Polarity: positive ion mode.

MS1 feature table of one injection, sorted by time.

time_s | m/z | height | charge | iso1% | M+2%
701 | 154.988 | 2.4e1 | - | - | -
701 | 126.966 | 6.1e0 | - | - | -
702 | 114.016 | 7.1e0 | - | - | -
702 | 127.966 | 5.1e0 | - | - | -
702 | 101.006 | 7.1e0 | - | - | -
703 | 143.961 | 3.1e1 | - | - | -
703 | 114.021 | 7.1e0 | - | - | -
703 | 303.893 | 6.1e0 | - | - | -
703 | 508.283 | 5.1e0 | - | - | -
703 | 262.853 | 3.8e0 | - | - | -
703 | 501.292 | 3.0e0 | - | - | -
703 | 412.778 | 2.0e0 | - | - | -
704 | 279.226 | 1.9e1 | - | - | -
704 | 366.376 | 9.1e0 | - | - | -
704 | 101.964 | 3.0e0 | - | - | -
704 | 100.013 | 1.3e1 | - | - | -
704 | 108.016 | 3.0e0 | - | - | -
705 | 522.281 | 2.1e1 | - | - | -
705 | 140.959 | 1.1e1 | - | - | -
705 | 215.904 | 2.3e0 | - | - | -
705 | 153.005 | 2.0e0 | - | - | -
705 | 184.983 | 3.3e1 | - | - | -
705 | 284.919 | 1.4e1 | - | - | -
705 | 196.003 | 4.1e0 | - | - | -
706 | 241.887 | 3.0e1 | - | - | -
706 | 100.958 | 7.1e0 | - | - | -
706 | 223.988 | 1.6e1 | - | - | -
706 | 183.967 | 8.1e0 | - | - | -
707 | 335.256 | 1.6e1 | - | - | -
707 | 117.964 | 8.2e0 | - | - | -
707 | 110.519 | 7.1e0 | - | - | -
707 | 239.888 | 4.1e0 | - | - | -
707 | 101.005 | 3.0e0 | - | - | -
708 | 144.981 | 5.7e0 | - | - | -
708 | 149.941 | 3.7e0 | - | - | -
708 | 112.518 | 1.9e1 | - | - | -
708 | 282.908 | 1.1e1 | - | - | -
709 | 101.506 | 1.0e1 | - | - | -
709 | 113.020 | 1.5e1 | - | - | -
709 | 142.992 | 1.3e1 | - | - | -
709 | 489.257 | 1.0e1 | - | - | -
709 | 340.351 | 7.1e0 | - | - | -
709 | 119.959 | 2.0e0 | - | - | -
710 | 102.512 | 3.0e0 | - | - | -
710 | 101.073 | 1.0e1 | - | - | -
710 | 507.282 | 5.1e0 | - | - | -
711 | 154.989 | 2.3e1 | - | - | -
711 | 522.288 | 1.2e1 | - | - | -
711 | 108.958 | 5.1e0 | - | - | -
711 | 102.512 | 3.0e0 | - | - | -
712 | 114.016 | 8.1e0 | - | - | -
712 | 617.468 | 4.1e0 | - | - | -
712 | 139.464 | 3.0e0 | - | - | -
712 | 184.987 | 3.7e1 | 1 | 14 | -
712 | 112.520 | 2.1e1 | - | - | -
712 | 125.966 | 1.2e1 | - | - | -
712 | 112.964 | 7.4e0 | - | - | -
712 | 597.304 | 7.1e0 | - | - | -
712 | 142.959 | 4.3e0 | - | - | -
713 | 528.405 | 2.2e1 | - | - | -
713 | 102.031 | 6.1e0 | - | - | -
713 | 295.893 | 6.1e0 | - | - | -
713 | 482.402 | 3.0e0 | - | - | -
713 | 572.421 | 8.1e0 | - | - | -
714 | 171.152 | 4.1e0 | - | - | -
714 | 128.955 | 3.5e1 | - | - | -
714 | 423.327 | 2.6e1 | - | - | -
714 | 340.350 | 7.1e0 | - | - | -
715 | 441.354 | 9.3e0 | - | - | -
715 | 542.416 | 6.1e0 | - | - | -
715 | 108.034 | 3.0e0 | - | - | -
716 | 424.355 | 2.5e1 | - | - | -
716 | 260.900 | 5.1e0 | - | - | -
716 | 102.133 | 3.9e0 | - | - | -
716 | 111.796 | 3.0e0 | - | - | -
716 | 153.014 | 3.0e0 | - | - | -
716 | 117.963 | 1.1e1 | - | - | -
716 | 112.086 | 3.0e0 | - | - | -
717 | 101.509 | 8.1e0 | - | - | -
717 | 401.083 | 2.0e0 | - | - | -
717 | 621.392 | 2.0e0 | - | - | -
717 | 410.352 | 3.6e1 | - | - | -
717 | 113.016 | 2.4e1 | - | - | -
717 | 446.307 | 1.4e1 | - | - | -
717 | 114.974 | 8.1e0 | - | - | -
718 | 112.518 | 2.3e1 | - | - | -
718 | 126.963 | 1.0e1 | - | - | -
718 | 542.416 | 6.1e0 | - | - | -
718 | 102.508 | 3.0e0 | - | - | -
718 | 362.797 | 3.0e0 | - | - | -
718 | 101.077 | 9.1e0 | - | - | -
718 | 114.017 | 6.1e0 | - | - | -
718 | 110.976 | 3.0e0 | - | - | -
718 | 491.184 | 3.0e0 | - | - | -
719 | 128.953 | 2.6e1 | - | - | -
719 | 140.957 | 1.8e1 | - | - | -
719 | 204.965 | 5.1e0 | - | - | -
720 | 291.255 | 2.0e1 | - | - | -
720 | 243.888 | 1.7e1 | - | - | -
720 | 467.350 | 1.4e1 | - | - | -
720 | 101.506 | 1.1e1 | - | - | -
721 | 101.977 | 3.0e0 | - | - | -
721 | 380.333 | 3.4e1 | - | - | -
721 | 371.282 | 1.3e1 | - | - | -
721 | 101.068 | 1.0e1 | - | - | -
721 | 130.014 | 6.1e0 | - | - | -
721 | 122.964 | 5.1e0 | - | - | -
722 | 446.316 | 1.1e1 | - | - | -
722 | 313.905 | 1.0e1 | - | - | -
722 | 169.985 | 9.1e0 | - | - | -
722 | 260.899 | 5.1e0 | - | - | -
722 | 149.033 | 4.1e0 | - | - | -
722 | 167.998 | 3.0e0 | - | - | -
723 | 158.008 | 1.1e1 | - | - | -
723 | 130.007 | 6.1e0 | - | - | -
723 | 112.126 | 3.0e0 | - | - | -
723 | 568.695 | 2.0e0 | - | - | -
723 | 143.958 | 2.7e1 | - | - | -
723 | 160.977 | 5.1e0 | - | - | -
723 | 116.975 | 3.0e0 | - | - | -
724 | 154.980 | 2.3e1 | - | - | -
724 | 138.981 | 1.4e1 | - | - | -
724 | 101.076 | 8.8e0 | - | - | -
724 | 109.518 | 4.1e0 | - | - | -
724 | 423.338 | 1.6e1 | - | - | -
724 | 397.333 | 9.1e0 | - | - | -
724 | 199.175 | 4.1e0 | - | - | -
724 | 109.977 | 4.1e0 | - | - | -
724 | 151.947 | 3.0e0 | - | - | -
725 | 171.987 | 5.1e0 | - | - | -
725 | 102.087 | 4.1e0 | - | - | -
725 | 113.014 | 2.5e1 | - | - | -
725 | 101.007 | 9.1e0 | - | - | -
725 | 305.269 | 7.1e0 | - | - | -
726 | 159.970 | 1.3e1 | - | - | -
726 | 144.983 | 8.1e0 | - | - | -
726 | 400.309 | 4.1e0 | - | - | -
727 | 241.888 | 3.1e1 | - | - | -
727 | 415.306 | 2.4e1 | - | - | -
727 | 145.958 | 2.4e1 | - | - | -
727 | 533.370 | 1.0e1 | - | - | -
727 | 576.398 | 8.1e0 | - | - | -
727 | 101.969 | 5.1e0 | - | - | -
727 | 456.370 | 4.1e0 | - | - | -
727 | 487.120 | 2.0e0 | - | - | -
727 | 440.360 | 2.9e1 | - | - | -
727 | 100.012 | 1.4e1 | - | - | -
727 | 224.992 | 3.0e0 | - | - | -
728 | 186.966 | 3.7e1 | - | - | -
728 | 147.968 | 4.2e0 | - | - | -
728 | 140.995 | 2.8e1 | - | - | -
728 | 336.296 | 2.5e1 | - | - | -
728 | 528.414 | 1.7e1 | - | - | -
728 | 108.015 | 3.0e0 | - | - | -
728 | 103.960 | 3.0e0 | - | - | -
729 | 380.343 | 3.2e1 | - | - | -
729 | 433.219 | 8.1e0 | - | - | -
729 | 114.019 | 4.6e0 | - | - | -
729 | 112.517 | 2.6e1 | - | - | -
729 | 306.888 | 8.1e0 | - | - | -
729 | 161.974 | 5.1e0 | - | - | -
729 | 126.959 | 5.1e0 | - | - | -
729 | 149.990 | 4.1e0 | - | - | -
730 | 142.986 | 1.2e1 | - | - | -
730 | 101.067 | 9.3e0 | - | - | -
730 | 441.379 | 6.1e0 | - | - | -
730 | 487.120 | 2.0e0 | - | - | -
730 | 424.360 | 1.8e1 | - | - | -
730 | 498.379 | 1.2e1 | - | - | -
731 | 313.239 | 2.2e1 | - | - | -
731 | 101.507 | 9.1e0 | - | - | -
731 | 113.018 | 2.1e1 | - | - | -
731 | 620.424 | 3.0e0 | - | - | -
732 | 366.328 | 3.1e1 | - | - | -
732 | 433.233 | 9.4e0 | - | - | -
732 | 195.994 | 9.1e0 | - | - | -
732 | 108.022 | 5.1e0 | - | - | -
732 | 124.957 | 4.4e0 | - | - | -
732 | 155.979 | 3.0e0 | - | - | -
733 | 114.018 | 5.7e0 | - | - | -
733 | 371.282 | 2.0e1 | - | - | -
733 | 140.951 | 1.3e1 | - | - | -
734 | 182.975 | 2.8e1 | - | - | -
734 | 165.991 | 1.4e1 | - | - | -
734 | 145.953 | 1.7e1 | - | - | -
734 | 293.895 | 3.0e0 | - | - | -
735 | 579.296 | 8.1e0 | - | - | -
735 | 114.976 | 5.7e0 | - | - | -
736 | 141.985 | 2.1e1 | - | - | -
736 | 142.994 | 1.3e1 | - | - | -
736 | 241.888 | 3.5e1 | - | - | -
736 | 115.966 | 3.2e1 | - | - | -
736 | 154.993 | 2.0e1 | - | - | -
736 | 293.895 | 3.0e0 | - | - | -
737 | 454.295 | 1.6e1 | - | - | -
737 | 102.504 | 8.9e0 | - | - | -
737 | 100.963 | 5.1e0 | - | - | -
737 | 113.015 | 2.0e1 | - | - | -
738 | 137.967 | 1.3e1 | - | - | -
738 | 349.304 | 1.9e1 | - | - | -
738 | 223.993 | 1.7e1 | - | - | -
738 | 371.283 | 1.0e1 | - | - | -
738 | 424.349 | 6.1e0 | - | - | -
739 | 497.347 | 1.5e1 | - | - | -
739 | 108.960 | 5.1e0 | - | - | -
739 | 100.012 | 1.4e1 | - | - | -
739 | 156.987 | 1.3e1 | - | - | -
739 | 112.965 | 1.2e1 | - | - | -
739 | 459.317 | 9.1e0 | - | - | -
739 | 160.973 | 7.1e0 | - | - | -
740 | 522.355 | 1.5e1 | - | - | -
740 | 101.970 | 4.1e0 | - | - | -
741 | 267.893 | 5.1e0 | - | - | -
741 | 639.161 | 4.1e0 | - | - | -
741 | 140.951 | 1.3e1 | - | - | -
741 | 138.983 | 6.3e0 | - | - | -
741 | 101.960 | 4.1e0 | - | - | -
741 | 103.954 | 3.0e0 | - | - | -
741 | 204.981 | 3.0e0 | - | - | -
742 | 182.972 | 3.2e1 | - | - | -
742 | 130.966 | 1.7e1 | - | - | -
742 | 245.885 | 1.2e1 | - | - | -
742 | 556.438 | 9.1e0 | - | - | -
742 | 166.965 | 6.1e0 | - | - | -
742 | 109.021 | 3.0e0 | - | - | -
743 | 128.953 | 2.7e1 | - | - | -
743 | 112.518 | 2.4e1 | - | - | -
743 | 159.965 | 7.1e0 | - | - | -
743 | 163.989 | 7.1e0 | - | - | -
743 | 422.814 | 3.0e0 | - | - | -
743 | 165.983 | 2.3e1 | - | - | -
743 | 112.515 | 2.1e1 | - | - | -
743 | 101.007 | 7.1e0 | - | - | -
744 | 130.971 | 1.7e1 | - | - | -
744 | 155.969 | 5.1e0 | - | - | -
744 | 223.990 | 2.0e1 | - | - | -
744 | 151.982 | 8.1e0 | - | - | -
744 | 494.835 | 2.0e0 | - | - | -
745 | 140.998 | 2.8e1 | - | - | -
745 | 172.985 | 2.0e0 | - | - | -
746 | 113.014 | 2.6e1 | - | - | -
746 | 301.143 | 5.1e0 | - | - | -
746 | 108.523 | 3.0e0 | - | - | -
746 | 196.998 | 3.0e0 | - | - | -
746 | 151.955 | 3.0e0 | - | - | -
746 | 142.987 | 1.4e1 | - | - | -
746 | 125.969 | 1.2e1 | - | - | -
746 | 110.519 | 8.1e0 | - | - | -
746 | 113.518 | 5.1e0 | - | - | -
746 | 131.931 | 2.0e0 | - | - | -
747 | 158.003 | 1.6e1 | - | - | -
747 | 149.020 | 1.1e1 | - | - | -
747 | 522.361 | 2.2e1 | - | - | -
747 | 100.010 | 1.5e1 | - | - | -
747 | 101.069 | 1.0e1 | - | - | -
747 | 556.436 | 5.1e0 | - | - | -
748 | 241.891 | 3.4e1 | - | - | -
748 | 225.978 | 3.0e0 | - | - | -
748 | 140.954 | 1.8e1 | - | - | -
749 | 113.016 | 2.5e1 | - | - | -
749 | 429.349 | 3.8e0 | - | - | -
749 | 112.465 | 2.0e0 | - | - | -
750 | 149.026 | 1.7e1 | - | - | -
750 | 142.994 | 1.1e1 | - | - | -
750 | 156.997 | 9.2e0 | - | - | -
750 | 101.011 | 8.1e0 | - | - | -
750 | 169.976 | 6.4e0 | - | - | -
750 | 109.521 | 6.1e0 | - | - | -
750 | 221.987 | 2.0e0 | - | - | -
751 | 223.991 | 2.1e1 | - | - | -
751 | 522.348 | 1.9e1 | - | - | -
751 | 199.987 | 3.0e0 | - | - | -
752 | 112.520 | 2.3e1 | - | - | -
752 | 256.918 | 1.0e1 | - | - | -
752 | 101.963 | 3.0e0 | - | - | -
753 | 429.328 | 1.4e1 | - | - | -
753 | 185.984 | 9.1e0 | - | - | -
753 | 110.520 | 8.7e0 | - | - | -
753 | 276.059 | 7.1e0 | - | - | -
753 | 101.013 | 9.1e0 | - | - | -
753 | 109.516 | 5.1e0 | - | - | -
754 | 109.975 | 5.6e0 | - | - | -
754 | 306.893 | 6.1e0 | - | - | -
755 | 401.824 | 2.0e0 | - | - | -
755 | 241.892 | 3.0e1 | - | - | -
755 | 156.976 | 9.1e0 | - | - | -
756 | 140.996 | 3.5e1 | - | - | -
756 | 144.987 | 7.1e0 | - | - | -
756 | 600.469 | 5.1e0 | - | - | -
756 | 160.986 | 5.1e0 | - | - | -
757 | 125.969 | 1.2e1 | - | - | -
757 | 137.967 | 1.4e1 | - | - | -
757 | 169.980 | 8.8e0 | - | - | -
757 | 100.954 | 6.1e0 | - | - | -
758 | 313.897 | 8.1e0 | - | - | -
758 | 239.898 | 7.1e0 | - | - | -
758 | 360.802 | 2.0e0 | - | - | -
759 | 100.958 | 7.1e0 | - | - | -
759 | 102.090 | 5.8e0 | - | - | -
759 | 102.508 | 4.1e0 | - | - | -
759 | 165.989 | 2.4e1 | - | - | -
759 | 231.958 | 3.0e0 | - | - | -
760 | 223.990 | 2.5e1 | - | - | -
760 | 245.884 | 1.2e1 | - | - | -
760 | 108.966 | 6.1e0 | - | - | -
760 | 438.382 | 4.1e0 | - | - | -
760 | 339.284 | 3.0e0 | - | - | -
760 | 340.360 | 3.6e1 | - | - | -
760 | 424.371 | 1.0e1 | - | - | -
760 | 102.121 | 3.0e0 | - | - | -
761 | 112.517 | 2.8e1 | - | - | -
761 | 149.024 | 2.1e1 | - | - | -
761 | 512.406 | 1.3e1 | - | - | -
761 | 100.009 | 1.0e1 | - | - | -
761 | 267.899 | 5.1e0 | - | - | -
761 | 113.019 | 2.3e1 | - | - | -
761 | 468.390 | 1.8e1 | - | - | -
761 | 111.979 | 1.1e1 | - | - | -
762 | 178.992 | 9.1e0 | - | - | -
762 | 142.989 | 1.1e1 | - | - | -
762 | 110.517 | 5.1e0 | - | - | -
763 | 145.956 | 1.9e1 | - | - | -
763 | 195.993 | 1.1e1 | - | - | -
763 | 101.972 | 3.0e0 | - | - | -
763 | 101.071 | 1.1e1 | - | - | -
763 | 513.444 | 6.1e0 | - | - | -
764 | 468.405 | 1.6e1 | - | - | -
764 | 518.387 | 4.1e0 | - | - | -
764 | 108.025 | 4.1e0 | - | - | -
764 | 242.876 | 9.1e0 | - | - | -
764 | 109.520 | 7.1e0 | - | - | -
764 | 170.985 | 4.1e0 | - | - | -
764 | 425.379 | 3.0e0 | - | - | -
765 | 429.319 | 2.3e1 | - | - | -
765 | 205.194 | 6.1e0 | - | - | -
765 | 102.096 | 4.1e0 | - | - | -
765 | 167.975 | 3.0e0 | - | - | -
765 | 337.272 | 2.6e1 | - | - | -
765 | 151.969 | 5.5e0 | - | - | -
765 | 244.889 | 5.1e0 | - | - | -
765 | 668.623 | 3.0e0 | - | - | -
766 | 113.016 | 3.3e1 | - | - | -
766 | 159.973 | 9.1e0 | - | - | -
766 | 102.505 | 4.1e0 | - | - | -
766 | 600.474 | 4.1e0 | - | - | -
766 | 163.987 | 7.0e0 | - | - | -
766 | 112.693 | 2.0e0 | - | - | -
767 | 340.366 | 3.3e1 | - | - | -
767 | 130.968 | 1.7e1 | - | - | -
767 | 160.978 | 5.1e0 | - | - | -
767 | 141.984 | 3.7e1 | - | - | -
767 | 128.953 | 2.0e1 | - | - | -
767 | 495.382 | 2.0e0 | - | - | -
768 | 101.010 | 9.1e0 | - | - | -
768 | 113.515 | 4.1e0 | - | - | -
768 | 117.960 | 1.4e1 | - | - | -
768 | 306.887 | 7.1e0 | - | - | -
768 | 338.279 | 7.1e0 | - | - | -
768 | 109.971 | 4.1e0 | - | - | -
769 | 340.362 | 3.0e1 | - | - | -
769 | 101.507 | 1.0e1 | - | - | -
769 | 156.989 | 1.4e1 | - | - | -
769 | 142.992 | 1.3e1 | - | - | -
769 | 341.361 | 9.1e0 | - | - | -
770 | 429.322 | 2.8e1 | - | - | -
770 | 115.965 | 2.8e1 | - | - | -
770 | 112.965 | 1.6e1 | - | - | -
770 | 243.886 | 2.3e1 | - | - | -
770 | 100.012 | 1.4e1 | - | - | -
770 | 137.967 | 1.3e1 | - | - | -
770 | 146.977 | 5.1e0 | - | - | -
771 | 112.519 | 3.1e1 | - | - | -
771 | 285.915 | 5.1e0 | - | - | -
771 | 102.132 | 4.4e0 | - | - | -
771 | 385.302 | 2.8e1 | - | - | -
771 | 124.964 | 7.1e0 | - | - | -
771 | 244.896 | 5.1e0 | - | - | -
772 | 468.402 | 1.3e1 | - | - | -
772 | 430.323 | 9.1e0 | - | - | -
773 | 117.963 | 1.2e1 | - | - | -
773 | 160.989 | 5.1e0 | - | - | -
773 | 256.922 | 9.1e0 | - | - | -
773 | 109.515 | 4.1e0 | - | - | -
773 | 153.123 | 4.1e0 | - | - | -
773 | 435.310 | 3.0e0 | - | - | -
774 | 153.984 | 1.1e1 | - | - | -
774 | 108.957 | 5.1e0 | - | - | -
775 | 284.916 | 1.4e1 | - | - | -
775 | 112.083 | 6.1e0 | - | - | -
775 | 241.887 | 3.2e1 | - | - | -
775 | 100.010 | 1.2e1 | - | - | -
775 | 114.972 | 9.1e0 | - | - | -
775 | 113.523 | 6.1e0 | - | - | -
776 | 385.289 | 1.7e1 | - | - | -
776 | 101.075 | 1.6e1 | - | - | -
776 | 178.991 | 1.3e1 | - | - | -
776 | 101.007 | 1.0e1 | - | - | -
776 | 124.961 | 9.1e0 | - | - | -
776 | 195.994 | 8.7e0 | - | - | -
776 | 137.958 | 6.1e0 | - | - | -
